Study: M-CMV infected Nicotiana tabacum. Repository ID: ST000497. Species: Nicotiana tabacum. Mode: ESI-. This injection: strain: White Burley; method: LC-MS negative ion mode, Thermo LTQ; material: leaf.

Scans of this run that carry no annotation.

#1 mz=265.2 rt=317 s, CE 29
96.7:999 97.8:10 265.0:42

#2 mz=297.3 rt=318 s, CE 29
157.1:39 169.9:30 171.0:8 182.9:803 184.0:105 196.9:30 197.9:51 211.1:12 212.0:29 225.1:12 226.1:20 233.1:41 234.1:8 239.0:10 240.1:12 252.3:10 253.3:20 254.1:11 279.2:52 280.3:11 297.2:999

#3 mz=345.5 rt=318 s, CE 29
313.3:999 314.2:232 327.2:29 331.3:330 332.3:91

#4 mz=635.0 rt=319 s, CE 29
449.2:19 467.2:50 491.1:28 509.3:15 533.1:28 551.0:999 575.1:27 593.2:64

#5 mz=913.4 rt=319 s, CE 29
255.3:38 269.1:19 277.2:299 286.9:37 301.0:34 305.1:41 319.1:24 361.2:49 379.1:999 397.1:567 415.2:73 543.3:18 547.3:13 565.3:32 635.2:950 653.2:373 657.1:925 675.2:311 725.5:22 777.7:15 836.0:23 836.7:39

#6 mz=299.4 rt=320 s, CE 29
156.0:53 157.2:91 169.1:55 171.0:364 172.0:414 199.0:61 223.1:57 225.3:73 227.2:110 253.2:514 254.3:230 255.3:99 267.1:55 271.4:88 279.7:94 280.3:750 281.3:999 282.3:153 283.0:176 284.1:100 296.3:79 299.3:205

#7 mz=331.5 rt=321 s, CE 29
313.4:999 314.4:217 331.3:301

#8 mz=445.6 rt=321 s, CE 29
190.9:113 192.0:16 295.3:46 296.5:12 313.3:999 314.3:214 331.3:214 332.3:52 415.4:396 416.5:120 427.5:161 428.5:54

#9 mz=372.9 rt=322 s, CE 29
240.9:18 283.1:31 311.1:999 323.4:14 329.3:25 331.3:20 341.3:561 342.2:34 345.5:16 354.3:53 355.3:49 356.2:26 357.1:31 359.3:185 360.3:11

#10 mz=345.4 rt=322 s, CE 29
313.3:999 314.3:211 327.4:21 331.3:320 332.3:90

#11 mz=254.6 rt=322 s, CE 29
195.0:2 209.1:4 233.2:24 234.4:121 235.4:15 236.2:2 254.5:999

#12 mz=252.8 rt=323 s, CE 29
157.0:55 209.0:19 223.3:47 224.9:42 232.4:141 233.4:824 234.4:129 252.6:999

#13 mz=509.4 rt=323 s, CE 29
252.2:36 253.3:999 254.4:929 255.4:20 278.3:14

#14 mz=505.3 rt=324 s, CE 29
152.9:54 227.0:44 245.0:13 277.2:999 278.1:183 413.0:53

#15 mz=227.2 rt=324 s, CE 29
208.2:16 209.1:34 227.1:999

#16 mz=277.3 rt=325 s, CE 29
178.9:50 205.1:17 219.2:17 233.2:999 234.2:163 247.2:11 257.1:34 259.2:312 260.1:64 261.1:23 275.2:305

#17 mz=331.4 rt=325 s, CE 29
313.3:999 314.2:229 331.2:299

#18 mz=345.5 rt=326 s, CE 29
313.3:999 314.3:229 327.3:18 331.3:332 332.3:92

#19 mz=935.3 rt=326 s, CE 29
277.3:229 287.0:25 300.9:14 305.1:19 361.2:18 379.2:417 397.2:250 415.4:32 547.3:16 565.4:29 657.2:999 675.2:294

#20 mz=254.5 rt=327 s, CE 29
82.8:30 154.0:14 164.8:13 209.3:54 211.2:44 223.2:23 225.1:13 233.4:45 234.5:427 235.2:628 236.2:126 237.3:188 240.1:13 254.5:999

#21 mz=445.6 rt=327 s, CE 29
191.0:132 192.1:18 295.3:53 313.2:999 314.2:216 331.3:224 332.4:48 415.3:398 416.3:157 427.4:144 428.3:50

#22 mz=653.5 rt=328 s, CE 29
285.1:198 286.1:22 417.2:39 447.2:999 448.2:197 623.3:19

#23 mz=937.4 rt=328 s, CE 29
277.3:174 278.3:28 287.1:31 301.0:14 305.2:13 361.1:20 379.1:405 380.1:42 397.1:225 398.2:25 415.3:25 547.3:13 565.3:26 657.1:999 658.3:250 675.2:259 676.2:70 907.6:30

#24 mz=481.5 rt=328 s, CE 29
245.0:56 253.2:17 409.4:999 410.3:168 425.4:24 437.4:11

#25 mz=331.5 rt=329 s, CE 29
313.3:999 314.3:232 331.2:282

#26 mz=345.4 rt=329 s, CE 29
313.3:999 314.3:226 327.3:16 331.3:339 332.3:85

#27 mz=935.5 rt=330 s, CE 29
277.2:253 287.2:23 300.9:20 305.0:17 319.1:11 361.1:20 379.2:524 397.3:270 415.3:40 495.2:11 565.4:26 657.2:999 675.2:336

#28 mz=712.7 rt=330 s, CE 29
225.2:14 271.3:99 306.2:15 324.3:11 514.5:13 532.5:999 533.6:295 550.6:440 551.7:126 579.7:11

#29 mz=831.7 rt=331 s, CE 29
241.1:88 255.2:210 256.4:25 277.3:87 297.0:83 391.2:303 392.2:38 413.3:45 553.4:507 554.3:93 571.4:100 572.4:28 575.3:107 576.4:28 669.5:16 695.5:44 699.7:999 700.7:306 741.7:936 742.7:250 754.5:61 755.6:20

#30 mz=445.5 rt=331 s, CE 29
190.9:118 192.0:21 295.3:48 296.4:13 313.3:999 314.3:215 331.3:237 332.2:56 415.4:402 416.4:130 427.3:148 428.4:58

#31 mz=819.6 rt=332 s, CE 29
281.2:30 537.4:999 538.4:238 539.4:12 555.4:21 563.4:848 564.4:207 581.5:22 672.6:38

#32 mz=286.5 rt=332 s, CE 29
136.9:72 148.9:209 151.0:191 199.0:119 200.1:51 203.1:49 215.2:55 217.1:38 229.2:29 231.2:73 239.2:887 240.3:161 241.7:66 243.0:79 245.1:114 253.0:65 265.4:253 266.4:999 267.4:360 269.3:328 271.2:189 286.6:668

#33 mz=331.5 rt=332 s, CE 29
313.2:999 314.2:238 331.3:300

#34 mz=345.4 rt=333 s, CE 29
313.4:999 314.3:179 327.4:13 331.2:326 332.2:91

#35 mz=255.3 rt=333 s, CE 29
237.3:93 238.4:15 255.2:999

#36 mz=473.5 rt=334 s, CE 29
205.1:158 206.2:28 267.1:40 268.2:9 401.4:5 416.4:10 443.3:23 444.4:15 457.4:135 458.3:166 459.4:46 473.3:999

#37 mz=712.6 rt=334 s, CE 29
225.2:12 271.1:108 296.4:12 306.2:13 532.5:999 533.6:272 550.4:490 551.6:135

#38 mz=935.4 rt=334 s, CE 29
277.2:244 287.0:23 300.8:21 305.2:32 319.1:13 361.1:17 379.0:517 397.3:337 415.2:24 547.2:20 565.3:20 656.6:88 657.3:999 675.3:395 801.5:21 802.8:11 891.8:10 902.2:16 905.5:13

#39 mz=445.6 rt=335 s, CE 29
190.9:125 191.9:11 295.3:47 296.4:11 313.3:999 314.2:206 331.3:208 332.2:59 415.5:395 416.4:149 427.3:153 428.4:55

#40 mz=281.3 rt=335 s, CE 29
96.7:24 110.7:15 112.8:12 124.9:28 169.0:17 183.1:25 190.8:22 235.9:19 237.4:28 238.2:27 240.0:18 245.2:17 249.1:23 250.0:23 250.8:10 262.2:16 263.3:999 264.3:122 265.1:39 281.3:899

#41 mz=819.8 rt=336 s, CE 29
255.2:15 277.3:13 281.2:23 537.3:831 538.4:179 539.3:13 555.4:28 563.4:999 564.5:237 581.6:20 582.6:10 672.7:54 687.7:14 698.7:11 727.8:10 756.4:13 773.5:10

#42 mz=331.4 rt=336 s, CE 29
313.3:999 314.3:239 331.3:301

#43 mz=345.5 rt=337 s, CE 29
313.3:999 314.3:235 327.4:14 331.4:325 332.4:74

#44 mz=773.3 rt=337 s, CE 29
277.2:999 495.0:10 513.1:91 641.6:104

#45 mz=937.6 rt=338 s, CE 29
482.3:13 497.2:30 540.3:30 555.3:388 611.3:11 627.3:12 628.3:47 629.2:16 657.2:14 905.6:56 907.6:999 908.6:311

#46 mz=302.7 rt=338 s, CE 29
98.9:15 202.2:14 205.1:14 217.1:47 217.9:15 247.3:19 253.1:39 255.0:308 255.9:14 257.2:34 259.2:204 267.3:18 271.2:36 275.3:999 281.5:114 282.4:220 283.3:83 284.1:23 285.3:383 286.2:14 289.2:18 302.5:371

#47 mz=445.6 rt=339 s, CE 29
191.0:129 192.1:20 295.2:56 313.3:999 314.3:210 331.3:208 332.3:54 360.2:13 415.4:408 416.3:127 427.4:157 428.4:68

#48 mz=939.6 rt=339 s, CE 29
482.3:11 497.3:40 498.3:17 540.4:10 541.4:10 555.4:182 556.3:161 611.3:11 628.3:39 629.4:28 630.4:11 906.3:46 907.6:999 908.6:714 909.6:380 910.5:15

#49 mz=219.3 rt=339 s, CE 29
132.9:251 134.0:124 135.0:23 147.0:89 148.0:143 149.0:19 161.1:6 161.9:42 163.0:6 175.0:8 176.1:36 189.0:11 190.0:44 191.1:9 203.2:9 204.0:11 205.1:10 219.0:999

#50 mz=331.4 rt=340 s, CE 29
313.4:999 314.3:215 331.3:300

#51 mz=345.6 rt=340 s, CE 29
313.3:999 314.3:230 327.2:11 331.3:333 332.4:82

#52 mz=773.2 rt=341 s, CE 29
277.2:999 513.2:101

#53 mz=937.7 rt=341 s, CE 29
482.2:13 497.2:37 540.3:35 555.3:427 611.4:17 627.5:22 628.3:39 629.5:19 905.4:60 907.6:999 908.6:494

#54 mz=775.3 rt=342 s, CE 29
277.1:999 278.2:140 513.2:92 514.3:19

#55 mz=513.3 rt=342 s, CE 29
235.1:13 253.2:85 277.2:999

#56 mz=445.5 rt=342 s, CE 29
190.9:121 192.0:15 295.3:52 313.3:999 314.4:143 331.3:229 332.4:41 415.4:416 416.4:94 427.3:156 428.4:41

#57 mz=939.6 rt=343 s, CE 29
482.3:10 497.3:41 498.3:19 541.3:12 555.3:128 556.2:171 611.4:10 628.4:37 629.4:25 630.4:12 905.7:16 907.6:999 908.7:751 909.6:375 910.6:24

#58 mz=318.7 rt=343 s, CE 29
135.9:10 151.1:34 168.8:10 220.3:13 254.3:22 273.3:40 285.1:129 286.2:16 290.9:11 294.2:13 297.6:202 298.5:999 299.5:132 300.4:14 303.4:85 318.4:913

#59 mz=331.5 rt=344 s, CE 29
313.2:999 314.2:239 331.3:295

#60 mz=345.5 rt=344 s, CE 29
313.2:999 314.2:231 327.3:12 331.3:333 332.3:88

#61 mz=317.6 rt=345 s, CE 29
296.1:10 297.5:280 298.5:999 317.6:158

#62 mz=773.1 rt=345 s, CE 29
277.1:999 513.2:108 641.8:14

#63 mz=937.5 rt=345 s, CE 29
379.2:17 397.2:13 482.3:10 497.3:32 540.3:32 555.3:392 611.3:12 627.3:10 628.3:47 657.1:19 659.1:16 905.4:51 907.6:999 908.6:204
